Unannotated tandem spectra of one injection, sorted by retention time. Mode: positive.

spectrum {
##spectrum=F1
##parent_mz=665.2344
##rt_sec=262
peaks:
351.119/100;337.105/67;663.425/34;338.112/25;352.128/19;
352.083/6;177.108/5;661.402/5;99.078/4;278.159/4;
232.126/4;241.074/4;662.411/4
}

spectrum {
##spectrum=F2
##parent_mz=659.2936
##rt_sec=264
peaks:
345.180/100;337.104/19;346.179/13;347.182/6
}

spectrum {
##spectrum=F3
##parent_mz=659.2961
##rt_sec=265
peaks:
345.182/100;346.185/32;337.106/13;338.102/8;501.959/7;
347.192/7;331.204/6;656.414/5;656.291/4
}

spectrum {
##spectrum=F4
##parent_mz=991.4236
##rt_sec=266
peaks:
991.435/100;931.406/10;939.366/8;465.858/6;929.366/6;
251.174/5;812.263/5;441.677/5;509.331/5;374.209/5;
601.236/5;673.165/5;931.237/5;732.593/5;971.032/5;
987.937/5;949.419/5;151.071/4;279.156/4;932.378/4;
735.861/4;961.021/4;83.043/4;192.147/4;347.164/4;
570.167/4;871.385/4;188.049/4
}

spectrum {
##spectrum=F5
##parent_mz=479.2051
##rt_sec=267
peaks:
479.202/100;339.291/46;462.297/6;385.312/6;189.107/5;
435.528/5;477.292/5;436.995/4;223.181/4;326.215/4;
340.289/4;333.230/4;308.211/4;358.191/4;264.233/4;
167.121/3;327.203/3;111.104/3;249.185/3;380.311/3;
428.154/3;227.201/3;308.296/3;477.326/3;165.097/3;
441.334/3;454.165/3;216.062/3
}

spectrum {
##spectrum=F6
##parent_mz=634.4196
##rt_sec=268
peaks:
632.377/100;365.134/59;454.354/42;455.355/19;366.138/15;
632.870/14;154.084/11;172.098/9;424.342/7;426.349/7;
481.031/7;436.335/7;462.099/6;225.805/6;290.129/6;
337.112/6;102.065/6;105.031/5;136.074/5;265.164/5;
472.369/5;575.286/5;616.420/5;617.431/5;162.107/5;
264.947/5;495.213/5;207.096/5
}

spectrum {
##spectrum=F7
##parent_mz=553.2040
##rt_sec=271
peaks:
553.204/100;551.321/16;551.567/14;149.057/9;551.657/7;
193.085/4;550.825/4;89.054/3;495.254/3;550.057/3;
549.816/3;133.082/3;551.010/3;550.639/2;478.853/2;
124.076/2;530.781/2;550.981/2;210.111/2;245.135/2;
254.140/2;417.774/2;551.411/2;221.138/2;257.115/2;
333.093/2;318.908/2;551.239/2
}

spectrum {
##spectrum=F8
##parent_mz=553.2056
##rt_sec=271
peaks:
553.204/100;551.318/25;551.655/16;551.574/11;333.096/5;
550.320/4;89.056/4;149.058/3;177.114/3;146.090/2;
388.312/2;550.979/2;550.819/2;133.085/2;549.807/2;
121.061/2;166.089/1;193.088/1;550.651/1;169.105/1;
431.166/1;144.079/1;209.119/1;550.572/1;355.225/1;
550.014/1;518.296/1;525.271/1
}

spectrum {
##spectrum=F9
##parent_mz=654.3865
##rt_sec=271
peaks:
654.384/100;337.104/76;652.727/21;652.394/18;338.108/16;
133.082/12;232.128/9;651.321/8;155.097/8;177.114/7;
652.041/7;407.211/6;188.099/5;124.080/5;289.183/4;
276.155/4;324.177/4;165.092/4;651.901/4;89.057/4;
166.087/3;652.460/3;270.146/3;451.224/3;144.072/3
}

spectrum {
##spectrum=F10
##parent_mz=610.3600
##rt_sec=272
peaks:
610.358/100;608.380/11;608.023/8;177.110/6;608.691/6;
133.082/6;337.101/5;602.701/5;89.055/5;144.074/5;
221.136/5;593.326/4;276.156/3;124.078/3;291.247/3;
453.231/3;85.096/3;495.265/3;247.211/2;607.399/2;
127.071/2;338.109/2;210.116/2;333.709/2;142.958/2;
241.137/2;569.318/2;147.079/2
}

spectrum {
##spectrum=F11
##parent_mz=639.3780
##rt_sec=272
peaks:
639.375/100;637.367/13;637.712/13;365.137/10;133.084/6;
177.108/5;89.056/5;144.074/5;166.092/4;636.438/4;
210.119/3;291.234/3;366.137/3;254.143/3;333.214/3;
85.097/3;221.139/3;168.105/3;451.233/2;124.078/2;
495.252/2;188.102/2;226.117/2;632.057/2;146.094/2;
636.357/2;199.120/2;297.169/2
}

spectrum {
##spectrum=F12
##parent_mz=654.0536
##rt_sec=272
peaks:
654.050/100;652.387/10;133.083/8;652.044/6;177.111/6;
89.056/5;124.078/4;451.227/4;188.104/4;337.105/4;
144.073/3;166.088/3;333.216/3;289.191/3;647.391/3;
291.237/2;85.097/2;311.202/2;232.129/2;311.700/2;
210.117/2;254.143/2;650.737/2;338.110/2;495.260/2;
247.207/2;335.162/2;647.051/2
}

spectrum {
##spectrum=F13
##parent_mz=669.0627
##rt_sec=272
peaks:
669.059/100;667.060/14;667.407/13;666.712/9;166.088/7;
133.081/6;177.111/5;355.226/4;232.131/3;407.203/3;
146.093/3;124.075/3;155.106/3;221.137/3;451.229/2;
495.266/2;648.318/2;117.089/2;290.704/2;652.047/2;
144.079/2;188.102/2;662.061/2;647.043/2;102.062/2;
291.231/2;625.027/2;210.114/2
}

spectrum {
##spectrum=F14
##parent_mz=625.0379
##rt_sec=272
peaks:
622.029/100;625.034/27;623.030/22;622.695/4
}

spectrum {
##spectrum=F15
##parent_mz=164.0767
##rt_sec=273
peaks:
105.030/100;164.078/43;106.034/14
}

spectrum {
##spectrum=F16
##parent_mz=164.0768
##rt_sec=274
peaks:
105.030/100;164.076/42;106.032/12
}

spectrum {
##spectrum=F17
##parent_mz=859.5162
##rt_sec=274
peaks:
859.512/100;857.033/11;857.526/8;856.498/4;133.084/3;
177.111/3;221.139/2;291.234/2;247.208/1;89.055/1;
87.041/1;292.233/1;210.114/1;855.578/1;124.078/1;
816.461/1;827.011/1;248.209/1;265.163/1;353.216/1;
209.117/1;147.080/1;407.204/1;134.088/1;175.096/1;
121.064/1;311.200/1;365.131/1
}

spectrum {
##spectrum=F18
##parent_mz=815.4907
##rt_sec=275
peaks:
815.486/100;813.005/14;813.511/10;133.084/5;177.111/5;
812.476/4;221.137/2;291.230/2;89.055/2;247.205/2;
265.163/1;199.123/1;243.151/1;166.091/1;188.100/1;
309.189/1;209.118/1;804.990/1;131.067/1;232.128/1;
210.118/1;407.201/1;353.213/1;124.076/1;804.496/1;
134.087/1;165.087/1;255.157/1
}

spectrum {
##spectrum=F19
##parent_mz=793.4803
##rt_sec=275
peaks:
793.473/100;790.994/12;791.497/11;133.083/7;177.110/6;
790.465/4;291.230/4;221.137/3;89.056/3;265.165/3;
155.098/2;247.203/2;243.151/2;131.069/2;199.122/1;
175.093/1;144.076/1;309.191/1;335.261/1;87.041/1;
455.227/1;353.218/1;117.088/1;311.205/1;188.100/1;
407.202/1;146.093/1;287.180/1
}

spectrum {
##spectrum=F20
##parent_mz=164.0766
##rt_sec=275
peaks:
105.030/100;164.077/35;106.033/12
}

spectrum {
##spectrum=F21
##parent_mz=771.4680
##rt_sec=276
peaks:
771.461/100;768.980/15;769.484/12;133.083/7;177.110/6;
768.452/4;221.137/4;291.231/3;89.056/3;243.150/3;
265.165/2;247.204/2;175.092/2;155.097/2;199.125/1;
87.040/1;738.463/1;165.090/1;309.191/1;335.257/1;
131.068/1;146.090/1;760.474/1;353.217/1;117.090/1;
287.176/1;144.075/1;209.115/1
}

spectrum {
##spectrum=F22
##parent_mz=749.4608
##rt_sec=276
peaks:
746.965/100;747.469/81;133.084/65;177.110/55;746.437/41;
89.055/37;221.139/36;291.233/30;243.152/24;265.165/20;
247.204/19;87.039/19;309.191/18;155.096/18;199.124/13;
165.091/11;335.261/11;124.078/11;175.093/11;287.178/10;
146.092/10;292.237/10;85.097/9;209.117/9;210.116/9;
131.071/8;121.061/8;407.202/7
}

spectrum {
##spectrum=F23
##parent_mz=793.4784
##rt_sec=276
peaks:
793.474/100;790.993/14;791.495/11;133.084/7;177.111/5;
790.468/4;291.231/3;89.056/3;221.139/2;265.167/2;
199.125/2;455.227/2;760.972/2;247.206/2;175.094/2;
166.087/2;121.061/1;155.098/1;243.151/1;782.485/1;
124.079/1;232.132/1;254.138/1;146.090/1;188.100/1;
210.120/1;335.257/1;760.472/1
}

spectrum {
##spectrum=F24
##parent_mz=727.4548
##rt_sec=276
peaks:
724.955/100;133.083/97;177.111/62;89.056/48;725.456/47;
221.137/43;291.230/42;247.204/37;724.428/32;199.125/25;
155.097/20;265.164/18;165.089/18;243.151/18;166.091/14;
131.067/14;287.175/12;335.256/12;210.116/12;87.040/12;
175.096/12;124.078/11;292.236/11;102.063/11;146.090/10;
85.097/10;121.061/9;147.079/9
}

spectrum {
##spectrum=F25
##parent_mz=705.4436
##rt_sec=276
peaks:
365.136/100;366.139/20
}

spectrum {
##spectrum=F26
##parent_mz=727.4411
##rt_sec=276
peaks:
727.435/100;724.956/14;725.457/10;133.083/6;177.111/6;
89.055/4;724.425/4;221.137/3;243.150/3;265.164/3;
291.231/3;199.125/3;155.097/2;247.206/2;165.089/1;
87.039/1;131.067/1;716.449/1;335.259/1;121.062/1;
287.177/1;716.944/1;292.235/1;694.433/1;664.399/1;
127.146/1;166.090/1;694.943/1
}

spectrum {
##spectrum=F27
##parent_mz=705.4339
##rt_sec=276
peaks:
365.136/100;366.140/19;702.942/8;133.083/7;703.445/6
}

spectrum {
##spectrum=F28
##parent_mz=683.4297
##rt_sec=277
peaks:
133.083/100;177.111/88;680.927/87;681.430/67;221.139/56;
89.056/56;291.230/46;680.401/40;199.125/36;155.097/35;
243.151/28;87.040/25;247.207/24;265.164/24;165.088/23;
209.116/20;175.094/19;335.259/17;146.092/16;124.079/15;
131.068/15;365.136/15;366.139/15;672.419/12;210.114/12;
134.087/12;102.065/11;121.062/11
}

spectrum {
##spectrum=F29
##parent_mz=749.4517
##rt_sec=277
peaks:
749.449/100;746.967/13;747.471/11;133.083/6;177.111/6;
291.233/3;89.056/3;247.204/2;166.088/2;221.137/2;
746.441/2;243.150/2;265.167/2;199.123/2;232.130/1;
155.096/1;124.078/1;292.236/1;175.095/1;165.088/1;
738.958/1;335.260/1;451.232/1;146.090/1;131.069/1;
716.949/1;117.089/1;209.118/1
}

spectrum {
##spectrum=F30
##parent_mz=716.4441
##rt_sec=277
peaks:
133.084/100;177.110/71;716.442/71;89.055/64;713.411/61;
713.910/55;166.088/55;291.231/53;210.116/43;714.407/42;
333.215/40;254.145/36;247.205/35;451.232/35;144.075/33;
221.138/32;407.201/31;188.104/29;232.129/27;495.253/26;
276.155/25;87.040/22;311.203/21;355.226/21;131.068/21;
175.094/20;298.168/19;377.243/19
}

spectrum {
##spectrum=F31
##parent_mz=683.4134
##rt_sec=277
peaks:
683.409/100;680.930/10;681.430/7;133.083/5;177.111/5;
221.139/4;291.232/3;89.056/3;243.151/2;680.401/2;
265.165/2;199.124/2;155.098/2;672.420/1;247.206/1;
672.922/1;335.259/1;87.039/1;165.088/1;121.061/1;
85.097/1;175.096/1;131.069/1;188.103/1;287.179/1;
650.405/1;210.116/1;365.137/1
}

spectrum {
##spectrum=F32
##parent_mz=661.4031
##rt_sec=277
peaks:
661.395/100;133.084/6;658.913/5;177.111/5;659.419/4;
89.055/4;221.138/3;291.231/3;658.385/3;155.097/2;
243.151/2;265.164/2;247.204/2;199.124/2;165.089/1;
650.401/1;121.063/1;124.079/1;146.092/1;188.102/1;
365.138/1;292.234/1;175.096/1;166.090/1;102.064/1;
85.098/1;147.077/1;209.119/1
}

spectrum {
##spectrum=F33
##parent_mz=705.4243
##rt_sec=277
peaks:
705.421/100;702.942/9;703.443/8;365.137/7;133.083/4;
177.111/4;89.056/3;221.136/3;702.413/2;291.230/2;
243.152/2;199.124/2;155.097/1;366.137/1;265.164/1;
247.205/1;232.129/1;694.932/1;407.203/1;121.063/1;
146.091/1;335.259/1;694.428/1;166.089/1;210.118/1;
451.233/1;131.069/1;124.078/1
}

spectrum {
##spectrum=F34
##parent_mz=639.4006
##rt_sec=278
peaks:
636.903/100;133.083/99;177.111/96;637.408/80;221.138/62;
291.232/59;89.056/55;636.372/50;199.124/39;155.098/35;
247.207/31;243.151/30;265.163/29;165.089/26;121.062/24;
124.079/23;628.386/22;131.067/16;85.098/15;87.039/15;
628.891/14;292.237/13;146.092/13;127.145/12;102.064/12;
166.088/11;175.094/11;144.075/11
}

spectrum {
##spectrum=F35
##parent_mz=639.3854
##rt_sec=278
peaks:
639.383/100;636.902/8;637.404/6;133.083/5;177.111/4;
221.139/3;89.055/3;636.375/3;291.232/2;199.125/2;
628.391/2;243.151/2;247.205/2;265.163/1;155.097/1;
85.098/1;165.089/1;628.897/1;209.116/1;131.066/1;
124.078/1;309.190/1;166.090/1;127.145/1;210.117/1;
147.079/1;576.340/1;175.094/1
}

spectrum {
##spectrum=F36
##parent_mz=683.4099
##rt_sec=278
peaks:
683.408/100;680.927/8;681.428/5;133.084/5;177.111/4;
680.397/4;291.234/2;243.151/2;221.138/2;89.055/2;
265.161/2;247.204/1;199.123/1;121.062/1;155.098/1;
165.088/1;188.103/1;287.179/1;175.093/1;117.088/1;
672.923/1;650.395/1;166.086/1;144.076/1;451.232/1;
254.142/1;650.915/1;131.067/1
}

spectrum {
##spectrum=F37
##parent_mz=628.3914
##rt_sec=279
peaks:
133.083/100;89.056/90;625.358/78;188.101/66;291.231/64;
177.110/59;166.088/56;210.115/51;628.390/51;247.206/50;
232.130/49;311.201/46;626.356/43;254.144/42;333.214/40;
625.862/37;165.089/37;221.141/31;495.259/31;276.154/30;
565.318/29;144.075/29;298.169/28;603.341/28;451.230/27;
85.098/26;407.205/25;355.229/24
}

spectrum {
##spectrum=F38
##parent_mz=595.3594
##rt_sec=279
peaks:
595.356/100;133.083/5;592.872/4;593.377/4;177.111/3;
89.056/3;592.350/3;291.233/2;221.137/2;199.122/2;
155.097/2;247.205/1;584.365/1;243.152/1;165.091/1;
265.165/1;85.097/1;584.868/1;209.117/1;121.062/1;
127.145/1;87.040/1;175.095/1;166.089/1;521.297/1;
131.068/1;124.079/1;188.102/1
}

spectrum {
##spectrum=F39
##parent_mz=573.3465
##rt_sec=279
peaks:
573.343/100;133.084/5;177.111/4;570.861/4;89.056/4;
571.362/3;570.334/3;291.230/3;221.137/2;121.064/2;
199.124/2;155.097/2;165.089/1;247.206/1;85.097/1;
562.349/1;570.668/1;146.092/1;499.286/1;243.151/1;
265.166/1;87.040/1;571.005/1;562.856/1;124.077/1;
166.087/1;210.116/1;209.118/1
}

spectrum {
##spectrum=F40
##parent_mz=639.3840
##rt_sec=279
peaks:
639.382/100;637.406/5;177.111/5;133.084/4;636.896/4;
636.372/3;89.056/2;291.232/2;243.149/1;221.139/1;
628.390/1;121.061/1;155.100/1;166.087/1;247.204/1;
199.124/1;210.116/1;254.143/1;124.077/1;628.897/1;
134.089/1;144.075/1;629.394/1;209.118/1;87.040/1;
451.232/1;85.097/1;265.162/1
}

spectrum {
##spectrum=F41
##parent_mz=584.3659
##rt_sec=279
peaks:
133.084/100;89.056/74;581.334/72;188.103/64;210.116/62;
166.089/61;144.075/55;291.234/51;311.200/48;232.131/46;
254.140/46;177.111/45;451.231/42;495.255/38;584.368/33;
289.192/31;581.835/31;247.203/28;407.200/27;521.292/24;
85.097/23;298.171/22;221.136/22;355.229/20;559.309/19;
539.282/19;292.236/18;165.087/18
}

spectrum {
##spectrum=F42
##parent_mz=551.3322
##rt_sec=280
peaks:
551.330/100;133.083/7;177.109/4;548.321/3;89.056/3;
548.828/3;165.089/2;221.138/2;291.231/2;549.341/2;
247.203/2;199.124/2;121.062/1;155.100/1;243.151/1;
540.340/1;540.842/1;265.166/1;166.092/1;85.096/1;
477.268/1;188.101/1;124.076/1;451.231/1;144.076/1;
146.093/1;175.094/1;254.140/1
}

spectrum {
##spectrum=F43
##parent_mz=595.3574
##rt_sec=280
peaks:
595.356/100;592.875/4;133.083/3;177.110/3;593.374/3;
592.348/2;221.136/2;89.056/2;584.865/1;291.235/1;
188.103/1;199.126/1;584.367/1;232.130/1;155.097/1;
124.079/1;166.091/1;146.092/1;521.293/1;87.039/1;
121.061/1;165.093/1;247.203/1;265.163/1;85.097/1;
168.106/1;102.065/1;451.236/1
}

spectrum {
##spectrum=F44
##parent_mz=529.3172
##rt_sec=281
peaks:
529.317/100;133.084/5;89.056/4;526.311/3;177.111/3;
121.061/2;526.818/2;526.978/2;127.145/2;221.141/2;
165.092/1;199.122/1;291.228/1;526.646/1;527.320/1;
247.205/1;455.254/1;518.323/1;166.091/1;183.172/1;
155.096/1;210.117/1;265.167/1;124.077/1;85.097/1;
102.063/1;209.118/1;518.832/1
}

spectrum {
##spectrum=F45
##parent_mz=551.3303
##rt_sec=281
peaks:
551.330/100;548.321/4;133.084/3;89.055/3;548.848/2;
549.352/2;291.232/1;165.090/1;124.078/1;177.109/1;
166.090/1;540.340/1;188.101/1;121.065/1;144.076/1;
221.139/1;155.097/1;209.117/1;477.274/1;541.347/1;
127.145/1;210.120/1;243.152/1;164.101/1;85.096/1;
333.216/1;335.263/1;477.776/1
}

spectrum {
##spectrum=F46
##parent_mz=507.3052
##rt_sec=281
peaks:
507.304/100;133.085/5;89.057/4;177.112/4;504.801/4;
504.295/4;121.062/3;339.291/2;155.099/2;221.138/2;
199.125/2;505.311/2;165.090/2;247.204/1;496.812/1;
291.230/1;85.097/1;505.279/1;127.144/1;102.063/1;
451.226/1;166.088/1;496.318/1;146.090/1;504.378/1;
168.108/1;254.141/1;407.198/1
}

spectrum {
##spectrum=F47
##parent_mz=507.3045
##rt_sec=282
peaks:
507.304/100;133.083/5;177.110/4;504.292/3;89.056/3;
504.801/3;155.098/3;505.313/2;199.123/2;339.289/2;
291.232/2;121.061/2;85.097/2;496.308/2;166.091/1;
209.113/1;247.203/1;221.135/1;165.089/1;210.124/1;
144.075/1;90.060/1;265.165/1;124.077/1;292.239/1;
147.080/1;80.052/1;87.039/1
}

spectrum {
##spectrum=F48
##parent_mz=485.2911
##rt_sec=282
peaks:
485.291/100;482.785/7;133.082/4;482.284/3;89.056/3;
155.097/3;124.078/2;177.109/2;85.097/2;221.138/2;
165.087/2;121.062/2;483.283/2;291.232/2;482.949/1;
146.090/1;199.130/1;232.125/1;474.304/1;247.208/1;
483.331/1;87.038/1;226.120/1;408.218/1;209.119/1;
210.118/1;239.147/1;190.118/1
}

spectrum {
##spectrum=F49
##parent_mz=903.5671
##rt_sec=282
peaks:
903.565/100;817.460/2;899.614/1;291.235/1;901.526/1;
901.666/1;900.619/1;899.381/1;637.370/1;681.008/1
}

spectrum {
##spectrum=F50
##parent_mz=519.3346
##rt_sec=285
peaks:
519.333/100;517.371/87;133.084/5;177.110/4;516.320/4;
89.056/4
}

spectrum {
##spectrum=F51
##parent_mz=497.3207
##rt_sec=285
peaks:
497.319/100;133.082/6;89.055/4;177.111/4;494.815/4;
494.315/2;495.389/2;486.333/2;85.096/2;113.129/2;
395.228/1;155.094/1;495.330/1;265.164/1;111.114/1;
486.829/1;199.124/1;395.727/1;395.910/1;232.131/1;
327.207/1;134.084/1;241.123/1;333.182/1;183.210/1;
438.825/1;102.061/1;221.141/1
}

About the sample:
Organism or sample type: Homo sapiens
Acquired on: maXis
Sample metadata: material: feces; clinical group: healthy
Dataset: DrugMetabolism
Tags: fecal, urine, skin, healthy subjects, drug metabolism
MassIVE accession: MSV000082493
